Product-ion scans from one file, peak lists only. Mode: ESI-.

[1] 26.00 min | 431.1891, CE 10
413.178 1 | 431.189 100

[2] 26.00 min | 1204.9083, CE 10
445.332 100 | 446.335 16

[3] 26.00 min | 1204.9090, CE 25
281.248 4 | 445.332 100 | 446.336 18

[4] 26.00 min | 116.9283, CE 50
99.925 100

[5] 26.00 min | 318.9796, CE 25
118.992 39 | 168.989 100 | 251.129 8 | 318.979 29

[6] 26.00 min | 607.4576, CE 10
606.444 5 | 607.456 100

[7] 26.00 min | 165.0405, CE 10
121.029 3 | 149.009 29 | 150.008 2 | 165.040 100

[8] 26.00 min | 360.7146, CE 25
126.904 10 | 317.285 1 | 360.714 100

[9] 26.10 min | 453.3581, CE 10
452.278 1 | 452.345 3 | 452.382 2 | 453.284 1 | 453.358 100 | 453.391 1

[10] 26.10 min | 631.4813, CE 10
631.481 100

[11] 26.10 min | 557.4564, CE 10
556.443 2 | 557.328 1 | 557.378 1 | 557.385 1 | 557.456 100

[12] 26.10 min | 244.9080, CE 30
79.957 1 | 96.960 1 | 174.970 1 | 209.939 1 | 244.908 100

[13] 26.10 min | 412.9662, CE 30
118.993 14 | 168.989 100 | 218.986 20 | 368.976 4

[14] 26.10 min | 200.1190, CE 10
199.170 1 | 200.119 100

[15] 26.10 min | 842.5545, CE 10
277.144 30 | 278.147 2 | 279.232 2 | 391.225 5 | 392.229 2 | 409.235 6 | 419.256 4 | 433.235 11 | 782.532 41 | 783.538 8 | 796.667 2 | 842.555 100

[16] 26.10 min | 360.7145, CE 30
126.905 28 | 195.066 18 | 196.074 41 | 221.154 11 | 223.061 12 | 235.134 7 | 247.134 18 | 248.105 8 | 251.129 13 | 265.144 42 | 292.132 7 | 317.285 7 | 343.191 14 | 360.714 100

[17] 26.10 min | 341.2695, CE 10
112.985 1 | 341.269 100

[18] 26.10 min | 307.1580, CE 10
199.170 2 | 307.158 100

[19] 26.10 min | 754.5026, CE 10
277.143 1 | 281.248 1 | 295.227 2 | 311.221 1 | 335.222 1 | 754.501 100

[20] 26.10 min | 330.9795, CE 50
68.996 16 | 78.919 13 | 79.957 33 | 80.917 100 | 96.992 9 | 118.992 54 | 130.992 12 | 166.063 9 | 180.989 18 | 219.066 13 | 219.102 8 | 295.246 21 | 313.256 17 | 330.979 35

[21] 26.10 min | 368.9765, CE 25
118.992 10 | 168.989 100 | 218.986 18 | 307.301 25 | 351.290 28 | 368.977 35

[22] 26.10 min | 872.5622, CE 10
112.985 100

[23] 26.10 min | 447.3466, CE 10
53.987 1 | 447.346 100

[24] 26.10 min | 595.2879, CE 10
594.381 2 | 594.481 7 | 595.287 100 | 595.494 18

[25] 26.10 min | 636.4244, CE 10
635.447 1 | 635.491 2 | 635.617 1 | 636.290 1 | 636.298 1 | 636.424 100

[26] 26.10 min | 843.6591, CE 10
783.637 68 | 784.642 23 | 843.659 100

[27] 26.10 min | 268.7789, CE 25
118.993 11 | 126.905 48 | 268.779 100

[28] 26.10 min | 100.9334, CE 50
83.931 100 | 100.933 7

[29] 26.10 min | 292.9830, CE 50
68.996 10 | 78.959 43 | 79.957 5 | 92.996 100 | 96.960 81 | 125.061 4 | 130.992 16 | 142.992 82 | 163.040 6 | 195.066 4 | 242.986 33 | 292.982 5

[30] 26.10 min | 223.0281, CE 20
96.960 1 | 223.028 100

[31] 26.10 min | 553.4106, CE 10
552.471 7 | 553.278 8 | 553.410 100 | 553.478 2

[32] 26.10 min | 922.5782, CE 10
112.985 100

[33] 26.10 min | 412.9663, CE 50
96.960 11 | 118.992 84 | 168.989 100 | 169.159 11 | 194.082 8 | 205.159 8 | 215.165 18 | 218.986 10 | 355.118 42

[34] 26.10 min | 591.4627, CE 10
590.448 5 | 591.462 100

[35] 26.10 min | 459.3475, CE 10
458.333 1 | 459.289 2 | 459.347 100

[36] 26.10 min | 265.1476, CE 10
265.147 100 | 265.217 1 | 265.253 1

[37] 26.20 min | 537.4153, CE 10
536.403 1 | 537.415 100

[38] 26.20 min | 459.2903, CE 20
283.170 1 | 459.290 100

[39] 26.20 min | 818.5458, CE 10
768.553 59 | 769.556 18 | 818.545 100

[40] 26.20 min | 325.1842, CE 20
324.262 1 | 324.973 1 | 325.184 100 | 325.273 3

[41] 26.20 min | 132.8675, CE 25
132.045 1 | 132.867 100 | 132.900 2 | 133.066 8

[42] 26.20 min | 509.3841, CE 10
508.338 2 | 508.372 1 | 508.444 1 | 509.341 1 | 509.383 100

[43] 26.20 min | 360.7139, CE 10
251.128 1 | 265.144 4 | 317.175 1 | 343.154 1 | 343.191 1 | 360.714 100

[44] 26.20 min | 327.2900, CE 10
283.243 2 | 327.290 100

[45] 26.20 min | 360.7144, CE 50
79.957 4 | 125.061 11 | 126.905 100 | 163.076 5 | 179.071 7 | 195.066 30 | 196.074 5 | 205.087 4 | 223.061 6 | 247.134 7 | 360.714 22

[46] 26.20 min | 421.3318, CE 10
420.319 2 | 420.355 2 | 421.228 1 | 421.332 100 | 421.366 6

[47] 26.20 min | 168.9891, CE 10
125.097 1 | 150.008 5 | 150.988 2 | 151.006 5 | 151.988 1 | 152.005 1 | 152.985 1 | 168.989 100

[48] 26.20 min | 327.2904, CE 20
59.014 43 | 283.243 2 | 327.290 100

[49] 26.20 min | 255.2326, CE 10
254.986 1 | 255.232 100

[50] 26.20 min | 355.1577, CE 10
355.158 100 | 355.283 2 | 355.320 1

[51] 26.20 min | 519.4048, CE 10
518.392 9 | 519.404 100

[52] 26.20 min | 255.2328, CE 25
255.233 100

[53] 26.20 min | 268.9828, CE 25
118.993 100 | 126.905 60 | 161.108 4 | 268.983 63

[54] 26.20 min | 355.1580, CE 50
84.939 20 | 99.926 16 | 100.934 26 | 116.928 100 | 117.929 8

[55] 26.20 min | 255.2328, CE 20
255.233 100

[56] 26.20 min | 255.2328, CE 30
255.233 100

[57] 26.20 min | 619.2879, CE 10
618.578 1 | 619.287 100

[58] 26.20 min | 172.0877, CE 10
156.056 3 | 172.088 100

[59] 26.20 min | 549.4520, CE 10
548.401 1 | 548.440 3 | 549.377 2 | 549.416 2 | 549.452 100

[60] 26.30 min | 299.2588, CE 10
298.247 4 | 299.026 1 | 299.259 100

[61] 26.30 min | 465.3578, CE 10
464.313 2 | 464.346 3 | 465.303 3 | 465.357 100

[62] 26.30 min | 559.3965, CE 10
558.459 4 | 559.396 100 | 559.467 8

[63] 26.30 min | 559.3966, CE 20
485.359 1 | 541.386 4 | 559.396 100

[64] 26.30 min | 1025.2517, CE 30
91.023 43 | 93.002 5 | 149.010 19 | 165.041 100 | 223.029 61 | 238.078 9 | 239.060 9 | 297.047 5

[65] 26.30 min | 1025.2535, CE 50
59.967 5 | 74.991 12 | 91.022 57 | 93.002 19 | 96.960 10 | 149.010 100 | 165.041 58 | 223.029 95 | 224.028 4

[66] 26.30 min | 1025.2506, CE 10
91.022 9 | 165.040 100 | 223.028 7 | 239.059 62 | 297.047 5 | 313.078 40

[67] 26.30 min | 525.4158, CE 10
524.401 2 | 524.440 5 | 525.379 6 | 525.415 100

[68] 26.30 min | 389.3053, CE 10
345.316 1 | 389.305 100

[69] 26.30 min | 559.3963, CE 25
485.359 8 | 486.363 2 | 541.385 11 | 542.389 2 | 559.396 100

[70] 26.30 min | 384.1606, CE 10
340.170 5 | 358.181 25 | 359.183 5 | 384.160 100

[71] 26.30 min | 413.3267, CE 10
168.989 1 | 368.976 8 | 413.326 100

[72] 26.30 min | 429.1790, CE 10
339.183 100 | 340.187 15 | 371.173 5 | 385.189 7 | 429.179 88

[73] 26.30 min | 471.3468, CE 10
427.357 1 | 471.346 100

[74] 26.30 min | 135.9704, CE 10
80.965 1 | 135.970 100

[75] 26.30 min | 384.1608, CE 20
101.941 5 | 338.155 4 | 340.171 25 | 341.173 5 | 358.181 100 | 359.184 21 | 384.160 12

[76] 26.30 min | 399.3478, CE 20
398.336 4 | 398.372 1 | 398.937 2 | 399.184 1 | 399.221 1 | 399.348 100

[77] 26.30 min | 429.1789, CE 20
102.933 4 | 293.178 8 | 339.183 100 | 340.187 17 | 371.173 6

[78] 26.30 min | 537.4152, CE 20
59.014 11 | 59.948 11 | 103.097 11 | 113.845 11 | 129.890 10 | 152.837 13 | 163.067 11 | 291.059 12 | 394.905 12 | 408.885 15 | 432.758 12 | 520.408 100 | 523.945 10 | 535.487 11

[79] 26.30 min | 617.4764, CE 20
200.955 1 | 202.952 1 | 224.062 1 | 238.078 26 | 334.911 3 | 617.476 100

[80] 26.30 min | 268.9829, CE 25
98.956 14 | 118.993 100 | 126.905 22 | 133.077 4 | 161.108 6 | 268.983 64

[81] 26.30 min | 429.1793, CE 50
82.961 11 | 86.949 12 | 96.960 33 | 102.933 100 | 130.939 44 | 177.021 9 | 205.053 13 | 219.069 14 | 254.155 11 | 281.249 13 | 285.116 14 | 287.131 23 | 289.147 18 | 291.163 12

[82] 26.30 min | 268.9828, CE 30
118.992 69 | 126.905 100 | 268.983 14

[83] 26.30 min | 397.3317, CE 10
396.319 2 | 397.203 1 | 397.332 100

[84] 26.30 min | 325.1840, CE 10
324.972 1 | 325.184 100 | 325.273 4

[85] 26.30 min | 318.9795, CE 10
118.992 1 | 168.989 8 | 251.128 1 | 318.979 100

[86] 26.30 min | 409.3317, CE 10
408.319 3 | 408.354 1 | 408.384 1 | 409.235 3 | 409.332 100

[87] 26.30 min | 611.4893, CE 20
315.254 1 | 611.488 100

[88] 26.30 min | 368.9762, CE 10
168.989 9 | 218.986 4 | 368.976 100

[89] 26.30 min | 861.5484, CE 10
102.956 2 | 861.547 100

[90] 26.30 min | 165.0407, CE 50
59.967 8 | 74.991 46 | 91.022 15 | 93.001 100 | 149.009 74 | 150.988 7

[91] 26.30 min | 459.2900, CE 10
459.290 100 | 459.349 1

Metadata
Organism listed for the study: Homo sapiens
Study: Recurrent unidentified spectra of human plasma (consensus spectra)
